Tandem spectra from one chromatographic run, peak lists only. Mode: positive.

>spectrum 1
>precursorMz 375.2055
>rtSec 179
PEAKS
375.2056[100]
373.1887[14]
357.1931[11]
327.1732[11]
312.9018[4]
312.0450[4]
309.1616[5]
309.1278[4]
291.1449[6]
289.9463[6]
287.1204[6]
287.0924[5]
282.9142[5]
269.1187[6]
266.0943[4]
247.9208[6]
244.1078[4]
209.0831[4]
209.0300[4]
203.0833[5]
187.0889[6]
171.0951[4]
166.9963[4]
130.9730[5]
117.0379[4]
105.0384[7]
98.9433[4]
83.0137[4]

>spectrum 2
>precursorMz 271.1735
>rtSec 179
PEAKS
271.1729[100]
255.0974[6]
241.0792[6]
227.0744[6]
213.0585[6]
211.1268[11]
209.0235[6]
188.9511[6]
184.0523[9]
182.0857[7]
176.9858[8]
175.0900[6]
174.0688[6]
173.0692[7]
172.1007[6]
169.0783[8]
163.0145[6]
157.0764[7]
156.0695[8]
155.0589[10]
147.0542[13]
145.0720[9]
143.0571[15]
135.0896[10]
131.0597[16]
130.9745[7]
130.0476[6]
129.0419[17]
119.0552[15]
118.0470[6]
117.0406[21]
109.0350[7]
105.0404[6]
93.0352[7]
91.0238[13]
79.0189[6]

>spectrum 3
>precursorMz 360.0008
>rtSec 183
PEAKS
358.2377[49]
358.1970[41]
357.1863[46]
342.9893[40]
339.1916[39]
328.1188[60]
319.0972[45]
317.1605[41]
313.1615[39]
312.2035[47]
293.0571[45]
287.1409[62]
273.1694[100]
271.0734[42]
263.1115[45]
236.0592[62]
221.1025[43]
221.0632[48]
209.1001[40]
200.0845[50]
191.0826[45]
177.0648[71]
173.1039[80]
161.1056[41]
161.0726[59]
152.0876[42]
149.1085[44]
148.9930[46]
145.0705[40]
135.0884[38]
135.0520[40]
131.0573[63]
129.0413[59]
127.0470[55]
117.0395[44]
93.0350[55]

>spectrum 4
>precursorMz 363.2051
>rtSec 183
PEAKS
363.2062[100]
361.2615[8]
361.1898[10]
311.1219[6]
307.1067[6]
267.0531[6]
263.1500[6]
231.0777[7]
217.0330[6]
213.0631[6]
207.0114[6]
206.9138[6]
193.0633[7]
189.0730[7]
172.0629[6]
159.0554[8]
157.0790[7]
149.0030[5]
148.9808[5]
139.0470[7]
137.0688[6]
133.0735[8]
129.0427[6]
121.0704[5]
107.0174[6]
106.0422[6]
105.0394[6]

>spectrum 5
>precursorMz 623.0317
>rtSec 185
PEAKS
623.0319[100]
558.0150[28]
541.0055[9]
540.0035[88]
477.9843[32]
475.9893[21]
457.9783[5]
455.9825[18]
415.9659[11]
413.9701[14]
395.9594[4]
393.9623[19]
373.9565[4]
353.9456[4]
351.9504[7]
333.9408[4]
331.9426[11]
290.9148[4]
289.9311[5]

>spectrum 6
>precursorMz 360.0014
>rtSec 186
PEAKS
358.1782[77]
345.1876[72]
343.1869[61]
327.1938[84]
309.1022[50]
303.1496[83]
295.1239[49]
281.1387[61]
260.1238[61]
243.0402[49]
232.9081[54]
199.1320[47]
196.0324[47]
193.0699[74]
185.0762[63]
179.0584[68]
175.0875[74]
173.1096[59]
161.1096[47]
161.0703[50]
157.0790[56]
150.0749[51]
149.0718[48]
147.0898[53]
147.0566[100]
145.0756[48]
137.0714[59]
133.0754[92]
123.0526[60]
121.0730[98]
117.0408[64]
109.0711[53]
91.0195[81]
81.0328[61]

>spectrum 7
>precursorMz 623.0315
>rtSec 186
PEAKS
623.0314[100]
558.0148[27]
541.0066[10]
540.0038[87]
477.9853[34]
475.9894[19]
457.9778[5]
455.9820[16]
415.9656[14]
413.9700[13]
393.9633[19]
373.9560[5]
353.9463[5]
351.9500[8]
331.9428[11]
290.9152[4]
289.9305[6]

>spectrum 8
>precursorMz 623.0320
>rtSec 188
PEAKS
623.0319[100]
558.0154[30]
541.0070[9]
540.0040[85]
477.9855[32]
475.9892[21]
457.9775[6]
455.9822[15]
415.9666[12]
413.9702[13]
393.9635[20]
353.9466[4]
351.9512[7]
331.9435[11]
291.9251[4]
290.9144[4]
289.9305[5]
287.9348[4]
269.9220[4]

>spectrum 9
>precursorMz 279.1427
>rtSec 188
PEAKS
279.1415[97]
277.1274[6]
249.0509[7]
230.9395[4]
221.0512[6]
201.1065[6]
193.0989[100]
171.0947[5]
166.9993[5]
131.0607[10]
121.0721[6]
107.0549[5]
105.0387[6]

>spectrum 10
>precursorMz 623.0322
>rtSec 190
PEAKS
623.0317[100]
558.0157[27]
541.0076[8]
540.0042[82]
477.9843[30]
475.9896[16]
457.9781[5]
455.9824[17]
415.9663[13]
413.9700[11]
395.9589[4]
393.9631[19]
373.9543[4]
353.9456[4]
351.9515[6]
333.9393[4]
331.9422[9]
329.9463[4]
289.9309[6]

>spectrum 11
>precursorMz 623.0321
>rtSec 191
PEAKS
623.0319[100]
558.0153[25]
541.0058[10]
540.0038[86]
477.9854[31]
475.9890[16]
457.9791[6]
455.9823[16]
415.9671[12]
413.9712[11]
393.9634[17]
373.9549[4]
351.9520[7]
331.9426[9]
289.9304[5]
269.9227[4]

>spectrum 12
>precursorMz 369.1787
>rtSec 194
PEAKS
369.1804[100]
349.1564[4]
341.1483[4]
333.9418[6]
299.0510[4]
296.9559[4]
285.0797[4]
284.9955[4]
270.1270[10]
269.1739[4]
269.1216[64]
255.1049[12]
238.0966[7]
237.0917[50]
229.1133[4]
227.0278[4]
213.0479[4]
210.9981[4]
208.0968[5]
196.0908[4]
195.0926[4]
185.0551[6]
175.0901[4]
167.0585[4]
159.0909[4]
157.0771[6]
155.0439[32]
143.0578[10]
137.0329[4]
136.0360[4]
109.0403[5]
107.0563[7]
105.0394[4]
93.0396[4]

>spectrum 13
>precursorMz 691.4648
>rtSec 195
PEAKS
391.2406[11]
333.1954[11]
277.1302[10]
269.1243[13]
267.2175[10]
263.1854[34]
251.1125[17]
224.1550[14]
223.1512[100]
211.0764[11]
205.1392[11]
193.0654[14]
191.1221[11]
187.1276[10]
183.1159[51]
181.0642[12]
179.1210[10]
173.1099[10]
165.1041[16]
165.0673[12]
163.0876[11]
161.1081[16]
155.0822[24]
151.0866[10]
149.1072[10]
147.0916[19]
145.0754[11]
139.0856[10]
135.0895[12]
133.0750[11]
125.0683[10]
123.0520[22]
121.0724[11]
119.0563[11]
107.0547[17]
97.0328[11]

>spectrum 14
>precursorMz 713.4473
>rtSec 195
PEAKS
713.4470[100]
711.4028[1]
693.3912[1]
651.4485[1]
515.3464[1]
514.3406[4]
513.3375[13]
500.3245[1]
499.3214[5]
413.2136[1]
337.1581[2]
271.1072[1]

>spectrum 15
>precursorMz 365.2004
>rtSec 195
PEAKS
333.0886[35]
327.1706[31]
323.1049[33]
315.0798[19]
306.1462[22]
297.0883[34]
291.1586[41]
279.0762[34]
275.1452[25]
258.1332[20]
253.1303[58]
249.1272[37]
243.0896[22]
240.1196[36]
236.1189[44]
227.1115[57]
218.1065[36]
216.0999[39]
215.0938[32]
214.0663[27]
209.0943[20]
207.0954[67]
206.0879[31]
200.0862[29]
196.0827[19]
194.0866[46]
187.0775[48]
185.0810[19]
178.0708[100]
174.0679[42]
169.0649[46]
166.0523[32]
165.0625[58]
161.0426[20]
156.0560[21]
152.0345[20]

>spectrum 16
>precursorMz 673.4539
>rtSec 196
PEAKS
622.0280[87]
391.2401[14]
373.2317[21]
365.2003[31]
337.1599[51]
291.1590[13]
269.1218[25]
267.2175[15]
263.1841[30]
251.1124[45]
237.0932[19]
224.1534[21]
223.1505[100]
219.0817[13]
215.1460[17]
193.0646[17]
191.1239[17]
187.1240[14]
183.1168[60]
181.0995[17]
175.1230[17]
173.0719[14]
165.1022[19]
165.0669[18]
163.0871[17]
155.0811[17]
147.0917[26]
145.0746[13]
139.0838[14]
133.0387[14]
129.0626[15]
123.0521[32]
119.0557[19]
107.0536[24]
107.0189[19]
99.0480[18]

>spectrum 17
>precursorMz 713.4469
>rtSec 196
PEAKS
713.4471[100]
651.4465[1]
515.3467[1]
514.3397[5]
513.3370[19]
500.3226[1]
499.3221[2]
337.1561[1]

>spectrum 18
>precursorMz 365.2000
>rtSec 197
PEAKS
363.2058[100]
333.0864[25]
323.1064[32]
319.1469[22]
315.0799[23]
306.1464[22]
297.0911[46]
295.1181[26]
291.1588[37]
279.0781[43]
265.0593[25]
261.1461[24]
253.1307[51]
240.1204[30]
236.1202[31]
227.1100[39]
218.1079[24]
216.1007[40]
215.0922[24]
211.0978[31]
209.0911[28]
207.0960[54]
206.0865[30]
200.0838[46]
194.0847[52]
187.0773[44]
183.0462[35]
178.0714[83]
174.0681[29]
169.0661[41]
166.0496[21]
165.0616[74]
158.0350[21]
156.0563[24]
152.0354[25]
109.0709[23]

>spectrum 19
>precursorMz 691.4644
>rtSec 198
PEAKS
333.1927[13]
320.2517[15]
281.1946[13]
277.1307[14]
272.2455[28]
269.1267[17]
267.2175[13]
263.1860[32]
251.1134[20]
237.1671[15]
224.1530[14]
223.1507[100]
197.1104[15]
193.0632[21]
191.1216[13]
183.1180[42]
183.0800[17]
181.0641[11]
177.1409[14]
175.1272[15]
171.0927[19]
165.1037[19]
163.1245[17]
161.1080[19]
159.0920[19]
155.0803[25]
147.0914[26]
139.0850[22]
139.0479[15]
135.0921[12]
133.0750[12]
123.0514[32]
119.0569[14]
109.0714[13]
107.0546[18]
97.0331[13]

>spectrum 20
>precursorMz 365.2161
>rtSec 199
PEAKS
365.2212[100]
363.2084[10]
347.1729[4]
333.0915[4]
325.0518[10]
297.0871[5]
287.0313[9]
276.1489[6]
269.0247[5]
245.0634[4]
243.0381[8]
241.1165[4]
227.0453[4]
225.0269[6]
219.0445[4]
217.0607[4]
209.0313[6]
207.0955[6]
194.0837[10]
186.0712[5]
185.0747[5]
183.0199[5]
178.0725[7]
176.9884[5]
174.0707[7]
169.0685[10]
162.9829[5]
161.0470[5]
154.0440[4]
152.9967[4]
148.9969[7]
145.0455[6]
143.0601[5]
125.0321[5]
105.0389[10]
97.0298[7]

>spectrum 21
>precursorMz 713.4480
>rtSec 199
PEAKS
713.4466[100]
711.4274[4]
711.1503[1]
619.2329[1]
541.1447[1]
528.0327[1]
516.1717[1]
514.3433[4]
513.3371[13]
500.3286[1]
499.3214[4]
497.3013[2]
481.3129[1]
466.9482[1]
446.1800[1]
417.1342[1]
400.2076[1]
399.2017[1]
389.1568[1]
387.1966[2]
385.1826[1]
381.1829[1]
373.2061[1]
372.1266[1]
369.1721[1]
367.1654[1]
366.2303[1]
365.2250[2]
351.1729[1]
315.1359[1]
272.2441[5]
237.2036[1]

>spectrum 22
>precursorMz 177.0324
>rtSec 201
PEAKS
167.0040[8]
148.9973[100]
122.0028[10]
120.9996[71]
119.0194[6]
111.0159[9]
105.0395[6]
102.9388[5]
98.9459[10]
91.0201[15]
65.0005[9]

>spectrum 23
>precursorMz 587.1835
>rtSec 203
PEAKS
587.1808[100]
585.3580[11]
585.3004[8]
584.3580[45]
569.3323[8]
559.0141[6]
558.0182[27]
500.1205[6]
486.1482[7]
485.1165[8]
479.3464[7]
479.1343[6]
464.1278[5]
411.0803[6]
406.0899[5]
402.1472[5]
393.9590[6]
384.2227[6]
373.1554[6]
357.1336[9]
352.8189[5]
349.1621[6]
345.1411[7]
337.1563[5]
331.1375[9]
328.1140[6]
325.0796[8]
315.1087[6]
307.1795[11]
299.0948[8]
273.1219[6]
237.0587[7]
135.0148[7]
111.0124[6]
107.0584[6]
105.0376[5]

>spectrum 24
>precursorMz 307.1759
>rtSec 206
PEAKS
307.1756[100]
305.1580[9]
266.1959[13]
224.0956[7]
187.0896[10]
177.1027[12]
177.0647[8]
175.0892[7]
172.1026[10]
167.0812[7]
163.0863[11]
161.0720[8]
159.0929[14]
157.0756[19]
151.0506[9]
148.9877[13]
148.0882[11]
145.0745[22]
144.0337[7]
143.0612[11]
141.0417[8]
137.0710[11]
135.0914[7]
131.0580[18]
130.9745[10]
123.0522[12]
121.0316[7]
119.0569[11]
109.0322[8]
108.0565[7]
107.0573[13]
107.0179[11]
105.0391[37]
95.0516[12]
93.0386[7]
91.0216[24]

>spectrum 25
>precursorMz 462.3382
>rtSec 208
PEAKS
462.3393[13]
459.3026[3]
446.3370[4]
445.3293[32]
444.3281[100]
427.3205[5]
426.3145[15]
417.1087[4]
378.2979[3]
334.1904[2]
318.1733[3]
302.2187[4]
300.0546[2]
299.0518[5]
281.0387[3]
237.0622[4]
228.0924[4]
225.0285[4]
223.0432[2]
207.0451[5]
193.0295[6]
163.0550[5]
163.0153[3]
162.0524[32]
159.0911[2]
148.9990[3]
147.0896[2]
145.0228[3]
144.0396[27]
127.0104[5]
115.0091[4]
107.0564[2]
105.0381[4]
96.9952[9]
96.0132[4]
81.0350[2]

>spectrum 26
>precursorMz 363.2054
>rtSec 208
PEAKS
363.2046[100]
361.1917[46]
329.1609[12]
323.1475[25]
313.0899[16]
297.1707[14]
293.0201[12]
287.1068[27]
285.0887[17]
279.0718[12]
273.0899[15]
271.1160[14]
269.0895[31]
259.1066[15]
255.0818[16]
251.0714[19]
239.0818[20]
237.0599[13]
231.0722[19]
229.0663[16]
227.0414[12]
225.0198[19]
193.0647[15]
189.0215[12]
185.0751[16]
181.0793[21]
175.0500[19]
157.0766[15]
133.0739[13]
132.0257[13]
131.0565[32]
119.0589[14]
93.0367[16]
91.0227[25]
79.0171[18]

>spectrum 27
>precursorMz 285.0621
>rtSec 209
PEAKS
285.0618[100]
272.0461[2]
271.0421[5]
270.0378[40]
244.0500[1]
243.0431[7]
242.0403[57]
152.9937[4]
149.1081[1]
133.0389[2]
107.0546[1]

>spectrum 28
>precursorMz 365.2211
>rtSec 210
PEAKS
365.2213[100]
363.2033[30]
341.1463[8]
323.1402[7]
322.1939[7]
307.2614[20]
305.1046[9]
297.1661[8]
287.1036[18]
285.0952[7]
273.0841[11]
269.0930[20]
247.0630[9]
240.2203[9]
237.0969[8]
237.0597[8]
231.0796[14]
229.0554[7]
217.0607[7]
209.0273[7]
201.0723[7]
193.0640[7]
176.0925[7]
173.0734[9]
160.0567[7]
159.0556[7]
149.0337[8]
147.0914[11]
133.0724[8]
131.0569[10]
125.0659[7]
109.0727[11]
109.0338[11]
107.0205[7]
95.0527[10]
95.0183[17]

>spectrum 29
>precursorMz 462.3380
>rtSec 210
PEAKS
462.3383[14]
446.3328[6]
445.3304[28]
444.3267[100]
427.3193[9]
426.3167[16]
401.2236[3]
378.2873[4]
341.1577[3]
318.1795[5]
302.2197[3]
299.0477[4]
285.0607[2]
284.0508[2]
273.1196[2]
237.0623[3]
225.0273[4]
207.0095[5]
193.0295[2]
163.0549[3]
162.0520[26]
145.0203[3]
144.0402[31]
136.0392[2]
127.0110[5]
115.0089[5]
111.0494[2]
102.0239[4]
96.9958[8]
96.0125[3]

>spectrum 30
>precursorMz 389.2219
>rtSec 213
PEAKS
389.2220[100]
387.3007[3]
387.2095[11]
369.1526[4]
357.1921[6]
351.1425[6]
347.1522[3]
297.9746[5]
297.1075[5]
289.1284[3]
276.1147[4]
271.1109[5]
258.0966[4]
253.0576[4]
235.0738[3]
233.0604[5]
225.0260[5]
224.9211[3]
223.0741[3]
217.0655[5]
215.0352[4]
211.0441[4]
210.0204[6]
187.0132[3]
183.0886[5]
181.0788[4]
177.0664[4]
148.9878[4]
145.0703[3]
115.0239[4]
105.0378[3]
95.0535[4]
91.0238[4]
84.9243[4]

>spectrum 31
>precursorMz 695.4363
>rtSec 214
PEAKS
695.4362[100]
515.3416[1]
514.3414[4]
513.3376[14]

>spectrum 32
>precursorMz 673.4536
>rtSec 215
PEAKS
373.2268[16]
333.1943[11]
277.1297[21]
269.1233[31]
263.1858[36]
251.1123[41]
237.0939[15]
224.1544[18]
223.1514[100]
215.1455[16]
203.1235[12]
193.0650[24]
191.1225[13]
183.1160[59]
181.1007[16]
179.1206[13]
175.1257[12]
173.1093[13]
173.0736[11]
165.1037[18]
165.0683[15]
163.0880[12]
161.1078[15]
155.0821[18]
151.0867[15]
147.0914[19]
147.0555[13]
145.0752[13]
139.0484[15]
133.0746[14]
123.0520[22]
121.0719[12]
119.0563[12]
107.0546[24]
107.0178[18]
105.0391[14]

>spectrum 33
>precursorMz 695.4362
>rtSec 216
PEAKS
695.4362[100]
515.3411[1]
514.3413[5]
513.3369[18]

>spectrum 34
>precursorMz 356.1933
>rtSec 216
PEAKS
354.1642[7]
329.1569[11]
312.1825[8]
297.0670[8]
291.1576[75]
289.1155[10]
265.1386[29]
256.1360[13]
243.1269[9]
240.1190[13]
231.1150[11]
227.1133[8]
225.1145[8]
216.1017[71]
215.0967[10]
207.0951[89]
207.0471[7]
199.0793[9]
198.0881[28]
194.0853[100]
185.0788[30]
178.0723[13]
174.0691[69]
165.0631[32]
161.0714[8]
158.0346[7]
156.0557[11]
149.0318[8]
147.0927[7]
145.0417[8]
144.0569[8]
133.0770[11]
132.0173[7]
121.0731[9]
105.0372[7]
81.0345[13]

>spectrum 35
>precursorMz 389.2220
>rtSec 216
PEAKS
389.2209[100]
387.2529[4]
387.2092[5]
387.1658[5]
365.1616[4]
359.2060[6]
357.1877[6]
349.1907[5]
347.1416[14]
313.0450[4]
307.1309[5]
285.0857[5]
283.0692[4]
271.0742[5]
267.0733[5]
265.0591[10]
255.0716[5]
247.0512[6]
245.0472[4]
235.0497[5]
233.0610[5]
229.0561[4]
225.0570[4]
225.0262[10]
223.0843[4]
215.0417[5]
211.0491[5]
205.0151[4]
195.0404[4]
185.0747[5]
170.0730[5]
130.9743[4]
119.0561[8]
117.0383[4]
107.0551[4]
105.0376[7]

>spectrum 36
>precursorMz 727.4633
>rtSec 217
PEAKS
727.4627[100]
515.3428[1]
514.3418[5]
513.3376[18]
499.3197[1]
237.0918[1]

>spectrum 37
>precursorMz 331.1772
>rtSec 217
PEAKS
331.1781[25]
299.0687[6]
298.0665[30]
297.0636[100]
296.2446[3]
174.0806[3]
173.0723[3]
171.0941[3]
169.0771[2]
168.0735[2]
167.0617[4]
164.9951[25]
159.0950[3]
159.0554[3]
147.0912[4]
147.0563[6]
145.0383[3]
143.0594[7]
142.0527[3]
135.0923[3]
135.0526[3]
135.0195[3]
133.0759[4]
131.0595[8]
130.9698[3]
130.0494[3]
127.0519[3]
119.0544[3]
110.0327[3]
109.0601[2]
107.0525[6]
105.0381[8]
95.0138[2]
93.0382[3]
81.0373[3]
67.0160[3]

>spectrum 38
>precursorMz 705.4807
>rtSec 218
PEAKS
373.2651[9]
329.2004[15]
291.1458[9]
265.1290[29]
263.1854[35]
225.0947[9]
224.1552[15]
223.1511[100]
215.1473[9]
207.0818[20]
205.1398[9]
197.0983[10]
195.0809[13]
191.1223[12]
187.1267[10]
183.1162[52]
179.1211[11]
179.0851[13]
175.1261[11]
173.1097[11]
165.1041[11]
163.0878[11]
161.1089[17]
155.0820[17]
153.0294[12]
151.0870[10]
147.0910[17]
147.0544[11]
145.0748[11]
139.0849[9]
135.0901[13]
123.0519[20]
121.0723[10]
119.0565[12]
107.0548[14]
105.0387[10]

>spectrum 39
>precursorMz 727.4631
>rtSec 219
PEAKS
727.4634[100]
724.9567[1]
724.4551[1]
515.3434[1]
514.3411[7]
513.3375[24]
372.7109[1]
372.2079[2]
265.1409[1]
237.0932[1]

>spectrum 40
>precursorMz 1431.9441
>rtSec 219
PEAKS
729.4693[10]
728.4669[39]
727.4634[100]

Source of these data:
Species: Rivulariaceae (cyanobacteria)
Mass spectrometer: maXis
Extract: crude extract
Method: C18 reversed phase LC-MS/MS, maXis Q-TOF, ESI
Project: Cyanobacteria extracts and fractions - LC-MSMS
